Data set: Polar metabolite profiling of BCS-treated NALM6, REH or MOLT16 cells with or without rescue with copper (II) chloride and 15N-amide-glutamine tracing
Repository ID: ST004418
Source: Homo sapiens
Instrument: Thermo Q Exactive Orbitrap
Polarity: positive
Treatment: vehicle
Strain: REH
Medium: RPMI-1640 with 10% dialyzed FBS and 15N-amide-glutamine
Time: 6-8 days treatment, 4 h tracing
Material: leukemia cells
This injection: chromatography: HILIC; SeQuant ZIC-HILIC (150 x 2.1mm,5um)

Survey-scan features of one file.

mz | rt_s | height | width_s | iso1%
425.139 | 836 | 1.0e5 | 12 | -
322.091 | 836 | 9.1e4 | 12 | -
156.029 | 836 | 8.5e4 | 15 | -
344.075 | 836 | 7.3e4 | 11 | -
276.070 | 838 | 7.9e5 | 12 | 9
246.181 | 838 | 7.6e5 | 20 | 11
194.045 | 838 | 6.9e5 | 12 | 9
139.123 | 838 | 5.7e5 | 493 | 11
212.056 | 838 | 5.5e5 | 14 | 6
286.055 | 838 | 5.2e5 | 14 | 13
111.092 | 838 | 4.1e5 | 483 | 9
258.060 | 838 | 4.0e5 | 14 | 15
687.106 | 838 | 4.0e5 | 12 | 27
380.129 | 838 | 3.2e5 | 12 | 17
660.171 | 838 | 2.2e5 | 12 | 32
73.902 | 838 | 2.2e5 | 9 | -
681.096 | 838 | 1.7e5 | 12 | 30
240.050 | 838 | 1.5e5 | 12 | -
422.035 | 838 | 1.3e5 | 17 | -
464.004 | 838 | 1.3e5 | 17 | -
709.088 | 838 | 1.0e5 | 14 | -
176.034 | 838 | 9.5e4 | 14 | -
400.053 | 838 | 9.2e4 | 14 | -
222.040 | 838 | 8.2e4 | 12 | -
339.102 | 838 | 7.9e4 | 12 | -
426.050 | 838 | 7.7e4 | 14 | -
166.050 | 838 | 7.7e4 | 17 | -
452.103 | 838 | 7.5e4 | 53 | -
581.975 | 838 | 6.8e4 | 14 | -
284.196 | 838 | 6.5e4 | 40 | -
385.072 | 839 | 2.0e5 | 15 | 29
474.085 | 839 | 1.6e5 | 53 | -
555.145 | 839 | 1.4e5 | 12 | -
407.053 | 839 | 1.3e5 | 17 | 37
344.079 | 839 | 1.1e5 | 14 | -
322.060 | 839 | 1.0e5 | 11 | -
410.003 | 839 | 7.2e4 | 20 | -
152.034 | 839 | 7.2e4 | 15 | -
703.078 | 839 | 6.6e4 | 9 | -
122.097 | 841 | 4.2e5 | 38 | -
476.196 | 841 | 3.6e5 | 12 | -
388.021 | 841 | 3.2e5 | 21 | -
468.182 | 841 | 1.6e5 | 12 | -
714.806 | 841 | 1.1e5 | 15 | -
779.606 | 841 | 8.8e4 | 14 | -
113.108 | 842 | 4.6e5 | 230 | -
129.102 | 842 | 1.4e5 | 30 | -
714.723 | 842 | 1.1e5 | 27 | -
714.640 | 842 | 1.0e5 | 18 | 89
154.130 | 842 | 6.8e4 | 23 | -
403.995 | 842 | 6.6e4 | 17 | -
137.117 | 844 | 1.2e5 | 18 | -
143.155 | 844 | 9.3e4 | 458 | -
84.081 | 844 | 7.9e4 | 21 | -
154.124 | 845 | 2.6e5 | 20 | -
90.095 | 845 | 1.1e5 | 21 | -
403.047 | 845 | 9.0e4 | 21 | -
191.077 | 845 | 7.2e4 | 17 | -
136.100 | 847 | 1.2e5 | 18 | -
779.513 | 847 | 6.7e4 | 26 | -
199.091 | 848 | 1.6e5 | 20 | -
177.109 | 848 | 1.3e5 | 18 | -
144.139 | 848 | 8.0e4 | 455 | -
714.556 | 853 | 9.7e4 | 32 | -
142.948 | 862 | 7.0e4 | 265 | -
443.094 | 865 | 1.0e5 | 34 | -
560.979 | 865 | 6.5e4 | 17 | -
70.065 | 867 | 1.6e5 | 8 | -
582.948 | 867 | 6.9e4 | 18 | -
185.117 | 867 | 6.6e4 | 30 | -
366.065 | 870 | 1.9e5 | 21 | -
371.020 | 871 | 1.2e5 | 24 | -
580.954 | 871 | 8.1e4 | 17 | -
558.986 | 871 | 7.0e4 | 18 | -
175.057 | 873 | 1.6e5 | 27 | -
175.109 | 873 | 1.5e5 | 30 | -
256.175 | 873 | 7.8e4 | 430 | -
175.132 | 873 | 7.7e4 | 9 | -
175.126 | 874 | 3.7e5 | 15 | -
185.135 | 874 | 1.2e5 | 14 | -
433.330 | 874 | 1.2e5 | 514 | -
157.109 | 874 | 1.1e5 | 14 | -
75.075 | 874 | 8.0e4 | 15 | -
198.105 | 874 | 7.1e4 | 17 | -
621.190 | 876 | 1.6e5 | 24 | -
179.091 | 876 | 1.0e5 | 20 | -
124.041 | 876 | 7.1e4 | 134 | -
70.065 | 877 | 3.1e5 | 24 | -
116.071 | 877 | 2.4e5 | 26 | -
185.119 | 877 | 2.0e5 | 26 | -
212.212 | 877 | 8.7e4 | 439 | -
167.155 | 877 | 7.8e4 | 419 | -
219.109 | 877 | 7.6e4 | 15 | -
197.101 | 879 | 8.7e5 | 23 | -
158.093 | 879 | 7.8e5 | 27 | 9
219.083 | 879 | 4.2e5 | 21 | -
185.121 | 879 | 1.9e5 | 23 | -
253.096 | 879 | 1.7e5 | 23 | -
187.132 | 879 | 1.0e5 | 23 | -
235.056 | 879 | 9.6e4 | 20 | -
122.085 | 879 | 8.1e4 | 24 | -
185.193 | 879 | 6.9e4 | 17 | -
130.098 | 880 | 6.7e5 | 26 | 7
175.127 | 880 | 4.7e5 | 26 | -
122.097 | 880 | 4.4e5 | 234 | -
184.130 | 880 | 3.9e5 | 26 | -
138.106 | 880 | 2.2e5 | 26 | -
167.104 | 880 | 2.1e5 | 26 | -
175.129 | 880 | 2.1e5 | 23 | -
229.091 | 880 | 1.4e5 | 23 | -
75.076 | 880 | 1.2e5 | 18 | -
138.092 | 880 | 1.1e5 | 478 | -
119.090 | 880 | 8.7e4 | 394 | -
207.109 | 882 | 3.2e5 | 20 | -
241.064 | 882 | 6.6e4 | 17 | -
198.149 | 883 | 9.1e4 | 490 | -
175.133 | 883 | 7.9e4 | 21 | -
175.059 | 885 | 1.7e5 | 23 | -
175.182 | 885 | 1.1e5 | 15 | -
238.115 | 885 | 1.1e5 | 24 | -
710.645 | 886 | 6.6e4 | 12 | -
180.175 | 886 | 6.5e4 | 407 | -
186.134 | 888 | 9.5e4 | 27 | -
185.136 | 889 | 1.3e5 | 17 | -
521.064 | 891 | 2.1e5 | 21 | 24
391.959 | 892 | 8.3e4 | 240 | -
543.047 | 892 | 7.6e4 | 20 | -
828.420 | 892 | 6.6e4 | 28 | -
159.149 | 903 | 7.9e4 | 437 | -
182.165 | 912 | 9.6e4 | 413 | -
218.186 | 920 | 3.1e5 | 126 | -
430.000 | 951 | 2.7e5 | 18 | 16
434.955 | 951 | 1.5e5 | 20 | 17
478.919 | 951 | 8.6e4 | 20 | -
456.938 | 952 | 3.6e5 | 22 | -
315.173 | 960 | 1.5e5 | 378 | -
117.043 | 962 | 8.6e4 | 42 | -
116.046 | 965 | 8.5e4 | 48 | -
230.027 | 968 | 7.5e4 | 179 | -
180.045 | 971 | 7.8e4 | 343 | -
207.098 | 977 | 1.0e5 | 39 | -
246.000 | 983 | 6.5e4 | 184 | -
798.994 | 985 | 1.4e5 | 34 | 36
803.950 | 985 | 6.7e4 | 28 | 36
230.175 | 986 | 8.3e4 | 389 | -
172.134 | 1007 | 2.7e5 | 503 | -
276.195 | 1007 | 1.8e5 | 541 | -
113.107 | 1008 | 4.8e5 | 325 | -
90.091 | 1008 | 8.9e4 | 447 | -
155.107 | 1010 | 7.5e4 | 452 | -
244.190 | 1011 | 7.3e5 | 544 | -
278.902 | 1013 | 8.3e4 | 233 | -
304.898 | 1014 | 1.1e5 | 262 | -
88.076 | 1019 | 6.7e5 | 249 | -
289.247 | 1019 | 1.8e5 | 104 | -
322.909 | 1019 | 1.4e5 | 247 | -
396.914 | 1027 | 1.1e5 | 245 | -
382.875 | 1031 | 9.0e4 | 233 | -
280.983 | 1034 | 7.5e4 | 230 | -
420.999 | 1036 | 8.3e4 | 20 | -
244.932 | 1038 | 1.0e5 | 245 | -
400.886 | 1039 | 1.3e5 | 238 | -
145.061 | 1047 | 6.6e4 | 37 | -
140.959 | 1053 | 7.2e4 | 227 | -
256.983 | 1056 | 9.4e4 | 226 | -
311.944 | 1056 | 9.1e4 | 198 | -
351.936 | 1059 | 2.3e5 | 161 | 18
346.981 | 1062 | 7.3e4 | 178 | -
274.993 | 1064 | 1.2e5 | 187 | -
378.899 | 1065 | 1.1e5 | 166 | -
122.006 | 1065 | 7.7e4 | 241 | -
375.936 | 1068 | 2.0e5 | 216 | 17
273.959 | 1075 | 1.0e5 | 139 | -
165.087 | 1076 | 3.9e5 | 36 | -
221.017 | 1078 | 9.4e4 | 259 | -
302.242 | 1078 | 8.4e4 | 85 | -
452.880 | 1079 | 1.6e5 | 161 | -
218.936 | 1084 | 7.8e4 | 176 | -
440.942 | 1087 | 1.1e5 | 37 | -
135.077 | 1092 | 7.0e4 | 29 | -
198.001 | 1093 | 9.2e4 | 195 | -
297.959 | 1103 | 1.7e5 | 164 | -
197.017 | 1104 | 1.5e5 | 193 | -
374.902 | 1106 | 3.5e5 | 150 | -
418.892 | 1106 | 7.8e4 | 130 | 27
438.840 | 1107 | 1.2e5 | 65 | -
161.050 | 1112 | 1.3e5 | 162 | -
344.891 | 1112 | 7.2e4 | 167 | -
202.922 | 1113 | 1.4e5 | 39 | -
143.040 | 1115 | 3.5e5 | 213 | -
296.925 | 1115 | 2.0e5 | 62 | -
422.866 | 1115 | 1.2e5 | 76 | -
164.930 | 1115 | 8.0e4 | 50 | -
186.944 | 1116 | 3.0e5 | 45 | -
362.897 | 1116 | 1.1e5 | 17 | -
119.040 | 1116 | 9.6e4 | 127 | -
266.914 | 1116 | 9.1e4 | 45 | -
400.855 | 1116 | 6.4e4 | 28 | -
226.937 | 1118 | 2.0e5 | 22 | 14
202.934 | 1118 | 9.3e4 | 28 | -
202.069 | 1118 | 9.2e4 | 45 | -
268.893 | 1118 | 9.1e4 | 22 | -
308.885 | 1118 | 7.2e4 | 14 | -
398.871 | 1120 | 1.3e5 | 9 | -
218.949 | 1120 | 1.1e5 | 20 | -
396.847 | 1120 | 8.5e4 | 9 | -
374.856 | 1120 | 6.6e4 | 15 | -
210.197 | 1124 | 8.2e4 | 379 | -
781.298 | 1127 | 9.5e4 | 6 | -
327.007 | 1129 | 1.4e5 | 493 | -
199.145 | 1129 | 1.2e5 | 511 | -
157.134 | 1129 | 1.1e5 | 359 | -
273.167 | 1129 | 9.4e4 | 10 | -
163.112 | 1130 | 2.4e5 | 202 | -
170.097 | 1130 | 1.9e5 | 289 | -
200.184 | 1130 | 1.2e5 | 500 | -
420.318 | 1132 | 1.0e5 | 497 | -
128.930 | 1133 | 1.8e5 | 6 | -
206.943 | 1133 | 1.5e5 | 9 | -
250.177 | 1133 | 1.1e5 | 15 | -
88.977 | 1133 | 1.0e5 | 6 | -
106.971 | 1134 | 2.2e5 | 9 | -
612.862 | 1134 | 1.7e5 | 16 | -
378.878 | 1136 | 2.2e5 | 13 | -
98.309 | 1136 | 1.5e5 | 17 | -
549.870 | 1137 | 5.3e5 | 26 | -
854.789 | 1137 | 2.8e5 | 20 | -
696.845 | 1137 | 2.4e5 | 23 | -
213.939 | 1137 | 2.2e5 | 6 | -
128.945 | 1139 | 7.8e5 | 17 | -
234.927 | 1139 | 7.6e5 | 28 | -
292.875 | 1139 | 6.0e5 | 26 | -
697.317 | 1139 | 5.8e5 | 25 | -
897.753 | 1139 | 4.2e5 | 17 | -
169.980 | 1139 | 3.9e5 | 32 | -
381.902 | 1139 | 3.7e5 | 25 | -
72.758 | 1139 | 3.4e5 | 10 | -
888.735 | 1139 | 3.2e5 | 26 | -
266.172 | 1139 | 2.8e5 | 60 | -
762.759 | 1139 | 2.2e5 | 9 | -
356.912 | 1139 | 2.2e5 | 22 | -
382.903 | 1139 | 2.1e5 | 32 | -
112.112 | 1139 | 1.9e5 | 45 | -
70.753 | 1139 | 1.8e5 | 25 | -
88.978 | 1139 | 1.7e5 | 13 | -
583.809 | 1140 | 6.7e5 | 17 | -
954.678 | 1140 | 6.7e5 | 19 | -
932.701 | 1140 | 6.6e5 | 20 | -
426.867 | 1140 | 4.9e5 | 28 | -
398.883 | 1140 | 4.5e5 | 26 | -
855.759 | 1140 | 4.4e5 | 25 | -
297.920 | 1140 | 4.3e5 | 32 | -
526.831 | 1140 | 4.2e5 | 22 | -
316.919 | 1140 | 4.0e5 | 19 | -
168.954 | 1140 | 3.9e5 | 32 | -
613.336 | 1140 | 3.8e5 | 20 | 83
751.768 | 1140 | 3.5e5 | 13 | -
106.972 | 1140 | 3.4e5 | 26 | -
602.349 | 1140 | 3.0e5 | 22 | 97
793.762 | 1140 | 2.9e5 | 22 | -
209.973 | 1140 | 2.8e5 | 25 | -
918.266 | 1140 | 2.7e5 | 19 | -
77.643 | 1140 | 2.6e5 | 22 | -
805.756 | 1140 | 2.2e5 | 16 | -
621.853 | 1140 | 2.2e5 | 25 | -
91.420 | 1140 | 2.1e5 | 14 | -
464.844 | 1140 | 1.4e5 | 16 | -
84.081 | 1140 | 1.3e5 | 9 | -
729.790 | 1142 | 7.7e5 | 14 | -
885.792 | 1142 | 7.0e5 | 20 | -
590.855 | 1142 | 7.0e5 | 23 | -
656.800 | 1142 | 6.9e5 | 22 | -
528.856 | 1142 | 6.8e5 | 20 | -
527.887 | 1142 | 6.4e5 | 23 | -
813.771 | 1142 | 5.7e5 | 14 | -
739.310 | 1142 | 4.8e5 | 19 | -
159.169 | 1142 | 4.7e5 | 20 | -
644.838 | 1142 | 4.6e5 | 20 | -
848.712 | 1142 | 4.2e5 | 23 | -
938.276 | 1142 | 4.0e5 | 17 | -
235.011 | 1142 | 3.5e5 | 26 | -
675.334 | 1142 | 3.3e5 | 16 | 74
616.811 | 1142 | 3.1e5 | 23 | -
779.828 | 1142 | 2.9e5 | 26 | -
824.763 | 1142 | 2.9e5 | 20 | -
981.735 | 1142 | 2.8e5 | 22 | -
275.029 | 1142 | 2.8e5 | 28 | -
876.272 | 1142 | 2.7e5 | 12 | -
517.865 | 1142 | 2.6e5 | 13 | -
520.339 | 1142 | 2.6e5 | 7 | -
82.089 | 1142 | 2.4e5 | 20 | -
274.786 | 1142 | 2.3e5 | 19 | -
73.196 | 1142 | 2.2e5 | 19 | -
169.004 | 1142 | 1.7e5 | 33 | -
497.856 | 1143 | 6.8e5 | 19 | -
823.793 | 1143 | 5.7e5 | 22 | -
686.325 | 1143 | 5.7e5 | 14 | 59
413.858 | 1143 | 5.5e5 | 23 | -
910.719 | 1143 | 5.1e5 | 25 | -
939.747 | 1143 | 4.5e5 | 28 | -
870.696 | 1143 | 4.3e5 | 17 | -
705.834 | 1143 | 4.0e5 | 22 | -
972.717 | 1143 | 3.0e5 | 25 | -
960.253 | 1143 | 3.0e5 | 16 | -
357.907 | 1143 | 2.7e5 | 10 | -
317.915 | 1143 | 2.5e5 | 32 | -
835.755 | 1143 | 2.5e5 | 12 | -
719.300 | 1143 | 2.2e5 | 12 | -
115.123 | 1143 | 2.2e5 | 439 | -
540.349 | 1143 | 2.2e5 | 9 | -
418.960 | 1143 | 2.1e5 | 29 | -
72.081 | 1143 | 1.9e5 | 39 | -
947.790 | 1143 | 1.9e5 | 10 | -
80.085 | 1143 | 1.3e5 | 12 | -
82.088 | 1143 | 1.2e5 | 22 | -
959.752 | 1145 | 8.6e5 | 13 | -
862.806 | 1145 | 8.6e5 | 22 | -
605.791 | 1145 | 8.0e5 | 22 | -
559.854 | 1145 | 7.9e5 | 22 | -
866.753 | 1145 | 7.4e5 | 22 | -
802.780 | 1145 | 7.0e5 | 19 | -
717.328 | 1145 | 4.7e5 | 17 | -
728.319 | 1145 | 4.6e5 | 19 | 91
747.827 | 1145 | 4.5e5 | 16 | -
477.845 | 1145 | 4.2e5 | 22 | -
582.339 | 1145 | 4.2e5 | 20 | -
72.758 | 1145 | 4.1e5 | 13 | -
831.808 | 1145 | 3.9e5 | 23 | -
873.797 | 1145 | 3.9e5 | 9 | -
843.296 | 1145 | 3.4e5 | 25 | -
740.813 | 1145 | 2.2e5 | 23 | -
834.284 | 1145 | 2.1e5 | 26 | -
73.195 | 1145 | 1.4e5 | 20 | -
77.642 | 1145 | 1.3e5 | 26 | -
110.084 | 1145 | 1.3e5 | 12 | -
926.783 | 1146 | 7.7e5 | 23 | 26
770.307 | 1146 | 5.4e5 | 17 | -
82.026 | 1146 | 4.6e5 | 23 | -
644.337 | 1146 | 4.3e5 | 12 | -
889.742 | 1146 | 4.1e5 | 9 | -
332.868 | 1146 | 3.9e5 | 25 | -
678.778 | 1146 | 3.8e5 | 16 | -
896.281 | 1146 | 3.8e5 | 20 | 93
70.315 | 1146 | 3.7e5 | 17 | -
655.328 | 1146 | 3.5e5 | 9 | -
907.273 | 1146 | 3.4e5 | 17 | -
550.871 | 1146 | 3.2e5 | 20 | -
79.647 | 1146 | 3.0e5 | 23 | -
75.200 | 1146 | 2.9e5 | 23 | -
801.308 | 1146 | 2.8e5 | 28 | -
105.042 | 1146 | 2.8e5 | 22 | -
193.131 | 1146 | 2.2e5 | 25 | -
994.700 | 1146 | 2.2e5 | 7 | -
991.256 | 1146 | 2.1e5 | 10 | -
79.646 | 1146 | 2.1e5 | 19 | -
100.752 | 1146 | 1.9e5 | 17 | -
86.974 | 1146 | 1.7e5 | 6 | -
946.788 | 1147 | 8.8e5 | 20 | -
687.796 | 1147 | 8.0e5 | 19 | -
466.855 | 1147 | 6.9e5 | 19 | -
854.288 | 1147 | 6.2e5 | 13 | -
84.964 | 1147 | 5.6e5 | 23 | -
970.741 | 1147 | 5.6e5 | 20 | -
572.804 | 1147 | 5.2e5 | 28 | -
886.759 | 1147 | 4.9e5 | 22 | -
425.286 | 1147 | 4.2e5 | 25 | -
104.008 | 1147 | 3.7e5 | 14 | -
908.742 | 1147 | 3.4e5 | 22 | -
980.264 | 1147 | 3.2e5 | 17 | -
274.790 | 1147 | 3.1e5 | 22 | -
413.265 | 1147 | 3.0e5 | 35 | -
447.347 | 1147 | 2.9e5 | 17 | -
633.346 | 1147 | 2.6e5 | 20 | -
141.139 | 1147 | 2.5e5 | 83 | -
133.079 | 1147 | 2.4e5 | 13 | -
311.218 | 1147 | 2.2e5 | 26 | -
666.820 | 1147 | 2.2e5 | 7 | -
98.310 | 1147 | 2.0e5 | 16 | -
700.763 | 1147 | 1.9e5 | 19 | -
261.130 | 1147 | 1.8e5 | 22 | -
209.942 | 1147 | 1.8e5 | 28 | -
75.200 | 1147 | 1.7e5 | 28 | -
77.204 | 1147 | 1.7e5 | 7 | -
442.900 | 1149 | 6.9e5 | 23 | -
739.811 | 1149 | 6.3e5 | 10 | -
771.777 | 1149 | 5.7e5 | 16 | -
594.803 | 1149 | 5.4e5 | 22 | -
663.845 | 1149 | 4.8e5 | 20 | -
393.862 | 1149 | 4.4e5 | 23 | -
572.850 | 1149 | 4.3e5 | 25 | -
823.291 | 1149 | 3.8e5 | 22 | -
711.752 | 1149 | 3.8e5 | 16 | -
761.789 | 1149 | 3.7e5 | 23 | -
812.300 | 1149 | 3.7e5 | 22 | -
949.261 | 1149 | 3.6e5 | 14 | -
528.888 | 1149 | 3.4e5 | 14 | -
789.815 | 1149 | 3.3e5 | 23 | -
783.773 | 1149 | 3.1e5 | 23 | -
781.298 | 1149 | 2.9e5 | 23 | 121
422.884 | 1149 | 2.2e5 | 17 | -
